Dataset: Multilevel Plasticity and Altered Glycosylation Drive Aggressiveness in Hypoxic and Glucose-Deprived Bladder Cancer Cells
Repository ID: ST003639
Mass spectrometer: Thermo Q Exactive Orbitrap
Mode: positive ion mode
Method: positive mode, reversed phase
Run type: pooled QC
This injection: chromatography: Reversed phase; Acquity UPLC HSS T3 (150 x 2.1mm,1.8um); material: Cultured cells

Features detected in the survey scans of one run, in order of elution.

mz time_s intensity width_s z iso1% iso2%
182.9707 233 1.1e5 40 - - -
114.9612 233 1.1e5 281 - - -
98.5069 233 1.0e5 34 - - -
102.0283 233 9.1e4 22 - - -
200.0828 233 8.8e4 15 - - -
149.0127 233 8.2e4 22 - - -
114.0845 233 8.0e4 22 - - -
309.9479 233 7.9e4 34 - - -
134.0395 233 7.1e4 45 - - -
215.1642 233 6.4e4 12 - - -
143.0293 235 1.4e5 27 - - -
156.1383 235 1.1e5 328 - - -
138.0629 235 8.3e4 19 - - -
141.9487 235 7.9e4 22 - - -
134.0967 235 7.8e4 22 - - -
84.0769 235 7.5e4 22 - - -
115.9578 235 5.9e4 10 - - -
202.2164 236 1.0e5 5 - - -
288.9065 236 7.4e4 20 - - -
172.0185 236 6.3e4 17 - - -
290.2687 237 2.6e5 6 - - -
269.9211 237 1.2e5 176 - - -
156.0106 237 1.0e5 201 - - -
105.4925 237 9.4e4 93 - - -
107.0707 237 6.0e4 10 - - -
216.1958 238 2.6e5 7 - - -
200.1645 238 1.1e5 12 - - -
148.4745 238 8.1e4 30 - - -
83.0498 238 7.3e4 14 - - -
131.1626 238 7.0e4 7 - - -
129.9792 239 3.2e5 353 - - -
113.9579 239 2.8e5 17 - - -
154.9805 239 2.1e5 19 - - -
194.9662 239 1.7e5 176 - - -
90.0920 239 1.0e5 200 - - -
138.0279 239 1.0e5 441 - - -
165.0510 239 8.1e4 9 - - -
125.9911 239 7.1e4 60 - - -
90.5215 239 7.0e4 19 - - -
181.1587 239 6.9e4 20 - - -
